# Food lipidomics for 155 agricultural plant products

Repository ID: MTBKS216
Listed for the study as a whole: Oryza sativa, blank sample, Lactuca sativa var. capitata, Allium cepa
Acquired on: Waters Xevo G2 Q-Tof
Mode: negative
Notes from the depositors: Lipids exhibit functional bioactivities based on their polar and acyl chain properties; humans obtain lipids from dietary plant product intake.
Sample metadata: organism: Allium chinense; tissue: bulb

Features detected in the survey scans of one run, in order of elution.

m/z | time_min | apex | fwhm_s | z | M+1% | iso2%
695.474 | 2.63 | 2.8e2 | 3 | - | - | -
299.871 | 2.63 | 6.4e2 | 1 | - | - | -
136.048 | 2.63 | 1.9e2 | 7 | - | - | -
159.975 | 2.64 | 2.9e2 | 1 | - | - | -
133.016 | 2.64 | 2.6e2 | 3 | - | - | -
123.055 | 2.64 | 2.4e2 | 3 | - | - | -
160.840 | 2.64 | 4.0e2 | 1 | - | - | -
699.483 | 2.64 | 3.7e2 | 2 | - | - | -
339.920 | 2.64 | 2.5e2 | 2 | - | - | -
191.018 | 2.65 | 4.4e2 | 3 | - | - | -
121.040 | 2.65 | 2.4e2 | 4 | - | - | -
299.198 | 2.66 | 4.6e2 | 3 | - | - | -
695.463 | 2.66 | 2.0e2 | 2 | - | - | -
610.373 | 2.66 | 2.2e2 | 2 | - | - | -
200.863 | 2.66 | 2.1e2 | 2 | - | - | -
279.234 | 2.66 | 4.3e2 | 2 | - | - | -
320.717 | 2.68 | 4.0e2 | 2 | - | - | -
122.039 | 2.68 | 1.9e2 | 3 | - | - | -
318.714 | 2.68 | 2.1e2 | 3 | - | - | -
671.465 | 2.69 | 5.8e2 | 2 | - | - | -
223.840 | 2.69 | 2.3e2 | 3 | - | - | -
199.804 | 2.69 | 5.2e2 | 7 | - | - | -
696.473 | 2.69 | 3.0e2 | 3 | - | - | -
121.035 | 2.69 | 1.8e2 | 1 | - | - | -
106.044 | 2.70 | 2.6e2 | 2 | - | - | -
159.975 | 2.70 | 2.1e2 | 3 | - | - | -
115.924 | 2.72 | 2.4e2 | 2 | - | - | -
693.457 | 2.72 | 2.1e2 | 1 | - | - | -
225.798 | 2.72 | 3.5e2 | 3 | - | - | -
162.840 | 2.73 | 3.9e2 | 4 | - | - | -
130.040 | 2.73 | 2.4e2 | 2 | - | - | -
133.015 | 2.73 | 5.0e2 | 1 | - | - | -
138.021 | 2.73 | 1.9e2 | 2 | - | - | -
168.987 | 2.73 | 1.9e2 | 3 | - | - | -
320.721 | 2.74 | 3.6e2 | 2 | - | - | -
146.881 | 2.74 | 2.3e2 | 2 | - | - | -
324.712 | 2.74 | 4.6e2 | 3 | - | - | -
261.891 | 2.75 | 2.1e2 | 3 | - | - | -
303.939 | 2.75 | 2.6e2 | 2 | - | - | -
299.196 | 2.75 | 2.4e2 | 2 | - | - | -
200.856 | 2.75 | 2.2e2 | 3 | - | - | -
465.306 | 2.76 | 6.6e2 | 1 | - | - | -
257.821 | 2.76 | 6.2e2 | 11 | - | - | -
133.041 | 2.77 | 1.8e2 | 3 | - | - | -
297.872 | 2.77 | 4.7e2 | 2 | - | - | -
299.859 | 2.77 | 2.5e2 | 1 | - | - | -
159.897 | 2.77 | 1.8e2 | 2 | - | - | -
318.718 | 2.78 | 2.7e2 | 3 | - | - | -
122.033 | 2.78 | 3.5e2 | 1 | - | - | -
101.937 | 2.78 | 3.1e2 | 1 | - | - | -
191.022 | 2.79 | 3.4e2 | 3 | - | - | -
160.839 | 2.81 | 4.1e2 | 2 | - | - | -
199.807 | 2.81 | 4.1e2 | 2 | - | - | -
134.036 | 2.81 | 3.2e2 | 3 | - | - | -
305.928 | 2.81 | 2.4e2 | 1 | - | - | -
199.802 | 2.81 | 4.5e2 | 4 | - | - | -
111.007 | 2.82 | 4.5e2 | 1 | - | - | -
189.861 | 2.82 | 4.3e2 | 2 | - | - | -
191.016 | 2.82 | 3.6e2 | 3 | - | - | -
160.844 | 2.82 | 4.3e2 | 5 | - | - | -
259.817 | 2.82 | 3.0e2 | 3 | - | - | -
669.442 | 2.82 | 2.5e2 | 2 | - | - | -
146.966 | 2.82 | 2.5e2 | 2 | - | - | -
223.838 | 2.83 | 3.2e2 | 2 | - | - | -
697.476 | 2.83 | 2.2e2 | 2 | - | - | -
671.455 | 2.83 | 3.7e2 | 3 | - | - | -
318.719 | 2.83 | 2.7e2 | 2 | - | - | -
144.881 | 2.83 | 3.9e2 | 7 | - | - | -
299.865 | 2.84 | 2.9e2 | 2 | - | - | -
101.934 | 2.84 | 2.7e2 | 2 | - | - | -
200.857 | 2.84 | 3.6e2 | 7 | - | - | -
118.924 | 2.84 | 2.1e2 | 2 | - | - | -
199.806 | 2.85 | 5.4e2 | 3 | - | - | -
255.819 | 2.85 | 4.5e2 | 4 | - | - | -
111.010 | 2.85 | 3.1e2 | 2 | - | - | -
121.036 | 2.85 | 1.9e2 | 6 | - | - | -
263.892 | 2.86 | 3.4e2 | 3 | - | - | -
222.843 | 2.86 | 2.0e2 | 2 | - | - | -
162.838 | 2.86 | 3.2e2 | 2 | - | - | -
255.228 | 2.88 | 6.9e2 | 1 | - | - | -
261.898 | 2.88 | 4.8e2 | 2 | - | - | -
162.842 | 2.88 | 3.5e2 | 2 | - | - | -
148.051 | 2.89 | 4.6e2 | 2 | - | - | -
144.922 | 2.89 | 3.5e2 | 4 | - | - | -
134.035 | 2.89 | 3.1e2 | 2 | - | - | -
121.040 | 2.89 | 2.4e2 | 3 | - | - | -
116.930 | 2.89 | 2.0e2 | 4 | - | - | -
256.241 | 2.89 | 1.9e2 | 2 | - | - | -
182.841 | 2.89 | 4.7e2 | 1 | - | - | -
356.161 | 2.89 | 2.1e2 | 3 | - | - | -
299.205 | 2.89 | 1.8e2 | 3 | - | - | -
355.158 | 2.90 | 4.5e2 | 2 | - | - | -
136.051 | 2.90 | 3.1e2 | 2 | - | - | -
374.121 | 2.91 | 4.0e2 | 2 | - | - | -
191.017 | 2.91 | 4.3e2 | 1 | - | - | -
227.791 | 2.91 | 3.4e2 | 1 | - | - | -
101.936 | 2.91 | 2.7e2 | 3 | - | - | -
255.233 | 2.92 | 6.9e2 | 2 | - | - | -
299.870 | 2.92 | 2.4e2 | 1 | - | - | -
225.794 | 2.93 | 1.9e2 | 2 | - | - | -
123.056 | 2.93 | 1.8e2 | 3 | - | - | -
109.039 | 2.93 | 6.0e2 | 7 | - | - | -
131.037 | 2.93 | 2.3e2 | 2 | - | - | -
142.879 | 2.93 | 2.3e2 | 3 | - | - | -
671.473 | 2.94 | 4.7e2 | 2 | - | - | -
148.048 | 2.94 | 2.0e2 | 2 | - | - | -
297.871 | 2.95 | 2.8e2 | 2 | - | - | -
299.866 | 2.95 | 6.0e2 | 2 | - | - | -
320.714 | 2.95 | 5.4e2 | 5 | - | - | -
191.021 | 2.95 | 3.0e2 | 6 | - | - | -
697.482 | 2.95 | 1.8e2 | 1 | - | - | -
134.899 | 2.96 | 2.8e2 | 3 | - | - | -
255.825 | 2.96 | 3.7e2 | 3 | - | - | -
134.033 | 2.96 | 2.4e2 | 2 | - | - | -
195.813 | 2.97 | 6.4e2 | 3 | - | - | -
118.923 | 2.97 | 3.1e2 | 2 | - | - | -
199.807 | 2.97 | 6.5e2 | 2 | - | - | -
162.844 | 2.97 | 2.2e2 | 2 | - | - | -
299.196 | 2.97 | 1.8e2 | 2 | - | - | -
160.844 | 2.97 | 4.8e2 | 2 | - | - | -
199.803 | 2.98 | 5.6e2 | 2 | - | - | -
303.940 | 2.99 | 4.3e2 | 2 | - | - | -
297.868 | 2.99 | 2.8e2 | 2 | - | - | -
259.815 | 3.00 | 3.5e2 | 3 | - | - | -
157.051 | 3.00 | 2.5e2 | 3 | - | - | -
322.712 | 3.01 | 6.5e2 | 3 | - | - | -
320.718 | 3.01 | 4.7e2 | 3 | - | - | -
257.820 | 3.02 | 5.7e2 | 8 | - | - | -
261.893 | 3.02 | 4.0e2 | 3 | - | - | -
159.977 | 3.02 | 3.6e2 | 3 | - | - | -
243.898 | 3.02 | 1.8e2 | 2 | - | - | -
144.922 | 3.02 | 3.6e2 | 2 | - | - | -
223.839 | 3.02 | 2.7e2 | 2 | - | - | -
106.041 | 3.02 | 2.3e2 | 1 | - | - | -
142.881 | 3.04 | 3.0e2 | 4 | - | - | -
299.869 | 3.04 | 3.4e2 | 3 | - | - | -
697.482 | 3.04 | 2.0e2 | 2 | - | - | -
220.842 | 3.04 | 1.8e2 | 1 | - | - | -
134.036 | 3.05 | 2.8e2 | 3 | - | - | -
182.839 | 3.05 | 2.7e2 | 1 | - | - | -
399.923 | 3.05 | 2.4e2 | 2 | - | - | -
318.716 | 3.06 | 2.9e2 | 3 | - | - | -
122.036 | 3.06 | 2.2e2 | 2 | - | - | -
136.048 | 3.07 | 3.3e2 | 1 | - | - | -
162.841 | 3.07 | 3.7e2 | 3 | - | - | -
263.890 | 3.08 | 4.4e2 | 3 | - | - | -
144.882 | 3.08 | 3.4e2 | 5 | - | - | -
225.799 | 3.08 | 2.8e2 | 2 | - | - | -
695.473 | 3.08 | 2.4e2 | 4 | - | - | -
320.715 | 3.09 | 6.4e2 | 4 | - | - | -
118.928 | 3.09 | 2.0e2 | 3 | - | - | -
191.022 | 3.10 | 4.0e2 | 2 | - | - | -
177.904 | 3.11 | 2.2e2 | 3 | - | - | -
133.013 | 3.12 | 3.4e2 | 2 | - | - | -
672.462 | 3.13 | 1.8e2 | 2 | - | - | -
144.920 | 3.13 | 5.2e2 | 1 | - | - | -
144.883 | 3.13 | 4.9e2 | 2 | - | - | -
299.196 | 3.13 | 4.5e2 | 2 | - | - | -
200.859 | 3.13 | 3.2e2 | 6 | - | - | -
142.882 | 3.13 | 2.9e2 | 3 | - | - | -
858.543 | 3.13 | 2.0e2 | 3 | - | - | -
583.371 | 3.14 | 2.2e2 | 2 | - | - | -
191.018 | 3.14 | 7.0e2 | 2 | - | - | -
297.864 | 3.14 | 4.3e2 | 2 | - | - | -
322.709 | 3.14 | 2.7e2 | 3 | - | - | -
101.936 | 3.14 | 1.9e2 | 4 | - | - | -
162.841 | 3.15 | 3.8e2 | 2 | - | - | -
324.712 | 3.15 | 3.4e2 | 3 | - | - | -
144.878 | 3.15 | 4.1e2 | 2 | - | - | -
609.390 | 3.16 | 4.4e2 | 3 | - | - | -
107.024 | 3.16 | 4.3e2 | 2 | - | - | -
136.052 | 3.16 | 2.5e2 | 5 | - | - | -
101.932 | 3.17 | 2.6e2 | 2 | - | - | -
669.445 | 3.17 | 2.2e2 | 3 | - | - | -
160.839 | 3.17 | 5.9e2 | 2 | - | - | -
621.435 | 3.17 | 3.4e2 | 2 | - | - | -
160.844 | 3.19 | 2.1e2 | 2 | - | - | -
671.467 | 3.19 | 5.9e2 | 5 | - | - | -
695.462 | 3.20 | 3.8e2 | 3 | - | - | -
124.050 | 3.20 | 2.9e2 | 1 | - | - | -
263.889 | 3.20 | 2.1e2 | 2 | - | - | -
101.932 | 3.20 | 3.3e2 | 2 | - | - | -
134.033 | 3.20 | 1.9e2 | 5 | - | - | -
144.925 | 3.21 | 5.8e2 | 1 | - | - | -
324.716 | 3.21 | 3.0e2 | 3 | - | - | -
261.892 | 3.21 | 2.6e2 | 2 | - | - | -
116.930 | 3.21 | 3.3e2 | 5 | - | - | -
111.009 | 3.21 | 1.9e2 | 4 | - | - | -
106.041 | 3.22 | 2.5e2 | 3 | - | - | -
195.812 | 3.22 | 6.9e2 | 4 | - | - | -
322.712 | 3.23 | 4.8e2 | 4 | - | - | -
162.839 | 3.23 | 2.8e2 | 4 | - | - | -
136.892 | 3.24 | 3.0e2 | 1 | - | - | -
818.545 | 3.25 | 2.4e2 | 3 | - | - | -
134.896 | 3.25 | 3.0e2 | 5 | - | - | -
133.015 | 3.25 | 2.0e2 | 4 | - | - | -
199.806 | 3.25 | 4.9e2 | 4 | - | - | -
195.815 | 3.26 | 5.5e2 | 2 | - | - | -
121.040 | 3.26 | 2.9e2 | 1 | - | - | -
297.867 | 3.26 | 2.2e2 | 2 | - | - | -
144.920 | 3.26 | 2.8e2 | 3 | - | - | -
697.479 | 3.27 | 4.9e2 | 2 | - | - | -
107.026 | 3.27 | 2.4e2 | 1 | - | - | -
299.203 | 3.27 | 2.6e2 | 2 | - | - | -
255.821 | 3.27 | 5.7e2 | 5 | - | - | -
201.801 | 3.27 | 2.0e2 | 2 | - | - | -
134.889 | 3.28 | 1.8e2 | 2 | - | - | -
609.400 | 3.28 | 4.2e2 | 3 | - | - | -
159.975 | 3.28 | 3.6e2 | 2 | - | - | -
261.890 | 3.29 | 3.6e2 | 1 | - | - | -
697.486 | 3.29 | 3.2e2 | 2 | - | - | -
123.058 | 3.29 | 2.1e2 | 1 | - | - | -
257.819 | 3.30 | 6.5e2 | 8 | - | - | -
259.820 | 3.30 | 3.2e2 | 4 | - | - | -
610.401 | 3.30 | 2.8e2 | 2 | - | - | -
136.052 | 3.30 | 2.1e2 | 2 | - | - | -
318.716 | 3.31 | 2.5e2 | 6 | - | - | -
130.041 | 3.32 | 1.9e2 | 3 | - | - | -
730.507 | 3.32 | 1.9e2 | 3 | - | - | -
320.712 | 3.32 | 6.3e2 | 2 | - | - | -
672.469 | 3.32 | 2.9e2 | 2 | - | - | -
221.845 | 3.33 | 6.1e2 | 3 | - | - | -
142.884 | 3.33 | 3.5e2 | 4 | - | - | -
134.896 | 3.33 | 2.4e2 | 4 | - | - | -
144.922 | 3.33 | 3.1e2 | 2 | - | - | -
299.204 | 3.33 | 2.7e2 | 3 | - | - | -
162.838 | 3.33 | 2.6e2 | 3 | - | - | -
111.007 | 3.33 | 2.1e2 | 2 | - | - | -
146.033 | 3.33 | 4.4e2 | 2 | - | - | -
164.837 | 3.33 | 2.0e2 | 1 | - | - | -
144.879 | 3.34 | 3.5e2 | 10 | - | - | -
696.468 | 3.34 | 2.7e2 | 1 | - | - | -
160.842 | 3.35 | 3.8e2 | 2 | - | - | -
133.015 | 3.35 | 2.9e2 | 1 | - | - | -
324.714 | 3.35 | 3.2e2 | 6 | - | - | -
116.929 | 3.35 | 3.0e2 | 2 | - | - | -
384.195 | 3.35 | 2.2e2 | 2 | - | - | -
200.856 | 3.35 | 4.1e2 | 4 | - | - | -
159.977 | 3.35 | 2.4e2 | 6 | - | - | -
669.436 | 3.36 | 2.3e2 | 1 | - | - | -
106.042 | 3.37 | 2.8e2 | 2 | - | - | -
299.198 | 3.38 | 4.8e2 | 5 | - | - | -
142.879 | 3.39 | 3.3e2 | 3 | - | - | -
674.487 | 3.41 | 3.0e2 | 4 | - | - | -
673.482 | 3.41 | 2.2e2 | 4 | - | - | -
101.936 | 3.42 | 2.7e2 | 3 | - | - | -
169.879 | 3.43 | 2.8e2 | 6 | - | - | -
322.720 | 3.43 | 3.8e2 | 5 | - | - | -
324.718 | 3.44 | 2.6e2 | 4 | - | - | -
255.820 | 3.45 | 3.1e2 | 4 | - | - | -
160.842 | 3.45 | 1.9e2 | 2 | - | - | -
843.502 | 3.46 | 2.6e2 | 4 | - | - | -
101.933 | 3.48 | 4.4e2 | 2 | - | - | -
441.981 | 3.48 | 3.0e2 | 2 | - | - | -
1234.666 | 3.48 | 2.9e2 | 3 | - | - | -
162.839 | 3.48 | 2.2e2 | 4 | - | - | -
118.927 | 3.48 | 1.9e2 | 4 | - | - | -
1199.691 | 3.49 | 4.7e2 | 2 | - | - | -
320.719 | 3.49 | 4.1e2 | 5 | - | - | -
672.465 | 3.49 | 4.5e2 | 1 | - | - | -
1245.704 | 3.50 | 6.6e2 | 2 | - | - | -
1244.705 | 3.50 | 6.3e2 | 4 | 1 | 64 | -
144.926 | 3.50 | 2.3e2 | 3 | - | - | -
133.013 | 3.50 | 1.9e2 | 3 | - | - | -
623.457 | 3.50 | 4.2e2 | 3 | - | - | -
107.024 | 3.50 | 2.1e2 | 4 | - | - | -
936.581 | 3.51 | 3.9e2 | 3 | - | - | -
144.882 | 3.51 | 3.6e2 | 2 | - | - | -
696.467 | 3.51 | 2.1e2 | 3 | - | - | -
191.022 | 3.52 | 5.3e2 | 5 | - | - | -
223.838 | 3.53 | 5.1e2 | 2 | - | - | -
1096.536 | 3.53 | 4.5e2 | 4 | - | - | -
261.894 | 3.53 | 2.9e2 | 3 | - | - | -
974.537 | 3.53 | 5.7e2 | 2 | - | - | -
695.471 | 3.53 | 5.5e2 | 5 | - | - | -
1050.567 | 3.53 | 4.2e2 | 2 | - | - | -
747.498 | 3.53 | 3.2e2 | 2 | - | - | -
109.043 | 3.54 | 6.5e2 | 3 | - | - | -
111.009 | 3.54 | 2.0e2 | 7 | - | - | -
320.715 | 3.55 | 5.3e2 | 5 | - | - | -
1033.551 | 3.55 | 4.0e2 | 1 | - | - | -
1073.615 | 3.55 | 3.5e2 | 2 | - | - | -
297.872 | 3.55 | 2.1e2 | 3 | - | - | -
101.933 | 3.55 | 4.2e2 | 3 | - | - | -
160.840 | 3.55 | 3.1e2 | 3 | - | - | -
929.487 | 3.56 | 3.9e2 | 1 | - | - | -
1037.653 | 3.56 | 3.4e2 | 2 | - | - | -
255.822 | 3.56 | 3.1e2 | 4 | - | - | -
121.041 | 3.56 | 2.7e2 | 2 | - | - | -
955.481 | 3.56 | 4.9e2 | 2 | - | - | -
182.838 | 3.56 | 1.8e2 | 2 | - | - | -
503.379 | 3.56 | 3.7e2 | 2 | - | - | -
1083.634 | 3.57 | 5.1e2 | 3 | - | - | -
134.034 | 3.57 | 3.8e2 | 2 | - | - | -
1036.641 | 3.57 | 3.6e2 | 4 | - | - | -
134.895 | 3.57 | 3.4e2 | 1 | - | - | -
942.504 | 3.57 | 2.8e2 | 2 | - | - | -
504.387 | 3.57 | 2.7e2 | 2 | - | - | -
322.712 | 3.57 | 4.0e2 | 2 | - | - | -
860.537 | 3.57 | 3.0e2 | 1 | - | - | -
693.444 | 3.57 | 2.0e2 | 1 | - | - | -
673.486 | 3.58 | 5.2e2 | 2 | - | - | -
697.480 | 3.58 | 3.4e2 | 5 | - | - | -
843.534 | 3.58 | 3.1e2 | 3 | - | - | -
977.462 | 3.58 | 3.0e2 | 2 | - | - | -
955.494 | 3.58 | 5.4e2 | 2 | - | - | -
299.205 | 3.58 | 2.7e2 | 2 | - | - | -
696.465 | 3.59 | 4.9e2 | 1 | - | - | -
119.025 | 3.59 | 2.2e2 | 4 | - | - | -
137.007 | 3.59 | 2.9e2 | 2 | - | - | -
101.937 | 3.59 | 2.7e2 | 2 | - | - | -
101.931 | 3.60 | 5.2e2 | 2 | - | - | -
144.882 | 3.60 | 3.7e2 | 4 | - | - | -
200.857 | 3.60 | 3.7e2 | 3 | - | - | -
696.478 | 3.60 | 3.5e2 | 4 | - | - | -
191.024 | 3.60 | 3.3e2 | 2 | - | - | -
318.723 | 3.60 | 2.2e2 | 1 | - | - | -
356.332 | 3.60 | 1.9e2 | 4 | - | - | -
255.827 | 3.60 | 2.8e2 | 3 | - | - | -
761.521 | 3.61 | 4.5e2 | 3 | - | - | -
698.533 | 3.61 | 3.8e2 | 2 | - | - | -
324.716 | 3.61 | 3.4e2 | 3 | - | - | -
324.721 | 3.61 | 2.9e2 | 2 | - | - | -
144.922 | 3.61 | 2.8e2 | 5 | - | - | -
672.469 | 3.62 | 3.2e2 | 4 | - | - | -
160.843 | 3.62 | 2.1e2 | 2 | - | - | -
142.882 | 3.62 | 5.0e2 | 2 | - | - | -
124.049 | 3.62 | 2.6e2 | 2 | - | - | -
159.973 | 3.62 | 1.9e2 | 2 | - | - | -
734.483 | 3.63 | 4.8e2 | 2 | 1 | 39 | -
841.464 | 3.63 | 3.1e2 | 2 | - | - | -
133.014 | 3.64 | 3.3e2 | 4 | - | - | -
225.798 | 3.64 | 2.6e2 | 4 | - | - | -
693.455 | 3.64 | 4.3e2 | 2 | - | - | -
101.934 | 3.64 | 4.2e2 | 1 | - | - | -
263.892 | 3.64 | 3.8e2 | 2 | - | - | -
106.041 | 3.64 | 2.5e2 | 3 | - | - | -
255.824 | 3.65 | 5.0e2 | 3 | - | - | -
261.890 | 3.65 | 4.0e2 | 2 | - | - | -
320.717 | 3.65 | 5.5e2 | 1 | - | - | -
134.037 | 3.65 | 1.9e2 | 1 | - | - | -
299.202 | 3.66 | 4.0e2 | 4 | - | - | -
221.843 | 3.67 | 6.8e2 | 2 | - | - | -
740.519 | 3.67 | 6.2e2 | 3 | - | - | -
199.805 | 3.67 | 4.5e2 | 6 | - | - | -
320.714 | 3.67 | 3.6e2 | 5 | - | - | -
121.042 | 3.67 | 1.9e2 | 2 | - | - | -
136.049 | 3.67 | 1.9e2 | 4 | - | - | -
142.886 | 3.67 | 4.2e2 | 2 | - | - | -
123.062 | 3.67 | 2.2e2 | 2 | - | - | -
974.564 | 3.69 | 1.8e2 | 3 | - | - | -
834.692 | 3.70 | 5.2e2 | 3 | - | - | -
191.021 | 3.70 | 4.3e2 | 6 | - | - | -
130.043 | 3.70 | 2.1e2 | 4 | - | - | -
288.757 | 3.70 | 1.8e2 | 4 | - | - | -
937.593 | 3.71 | 4.7e2 | 5 | 1 | 93 | -
1015.483 | 3.71 | 3.4e2 | 3 | - | - | -
122.035 | 3.71 | 2.8e2 | 5 | - | - | -
111.012 | 3.71 | 1.9e2 | 3 | - | - | -
144.878 | 3.72 | 4.5e2 | 4 | - | - | -
458.393 | 3.72 | 2.8e2 | 3 | - | - | -
134.894 | 3.73 | 3.9e2 | 11 | - | - | -
1097.565 | 3.73 | 2.7e2 | 4 | - | - | -
1011.384 | 3.73 | 2.3e2 | 3 | - | - | -
917.485 | 3.73 | 1.8e2 | 5 | - | - | -
891.475 | 3.74 | 4.0e2 | 5 | 1 | 45 | 36
696.465 | 3.74 | 3.4e2 | 7 | - | - | -
960.394 | 3.74 | 2.8e2 | 4 | - | - | -
973.563 | 3.75 | 3.7e2 | 6 | - | - | -
146.040 | 3.75 | 3.1e2 | 6 | - | - | -
958.370 | 3.75 | 1.8e2 | 3 | - | - | -
322.720 | 3.75 | 4.6e2 | 6 | - | - | -
299.197 | 3.75 | 4.0e2 | 9 | - | - | -
324.713 | 3.75 | 2.6e2 | 7 | - | - | -
672.466 | 3.75 | 2.4e2 | 4 | - | - | -
133.015 | 3.77 | 3.1e2 | 7 | - | - | -
142.882 | 3.81 | 2.7e2 | 8 | - | - | -
787.550 | 3.81 | 2.3e2 | 6 | - | - | -
673.481 | 3.82 | 2.9e2 | 9 | - | - | -
1505.995 | 3.82 | 2.3e2 | 7 | - | - | -
934.509 | 3.82 | 1.9e2 | 6 | - | - | -
136.052 | 3.83 | 3.0e2 | 5 | - | - | -
148.054 | 3.83 | 2.7e2 | 10 | - | - | -
683.465 | 3.83 | 2.6e2 | 4 | - | - | -
107.027 | 3.83 | 2.1e2 | 7 | - | - | -
686.485 | 3.85 | 4.9e2 | 5 | - | - | -
891.378 | 3.85 | 2.2e2 | 4 | - | - | -
848.544 | 3.86 | 5.1e2 | 3 | - | - | -
695.461 | 3.86 | 3.6e2 | 4 | - | - | -
697.480 | 3.87 | 4.6e2 | 9 | - | - | -
941.624 | 3.89 | 4.7e2 | 3 | - | - | -
978.569 | 3.90 | 4.7e2 | 5 | - | - | -
750.534 | 3.91 | 2.6e2 | 5 | - | - | -
834.527 | 3.91 | 2.5e2 | 5 | - | - | -
144.921 | 3.92 | 4.8e2 | 3 | - | - | -
777.548 | 3.92 | 4.5e2 | 3 | - | - | -
935.455 | 3.92 | 3.3e2 | 4 | - | - | -
322.716 | 3.92 | 3.3e2 | 14 | - | - | -
723.501 | 3.93 | 6.7e2 | 4 | - | - | -
695.472 | 3.93 | 6.3e2 | 6 | - | - | -
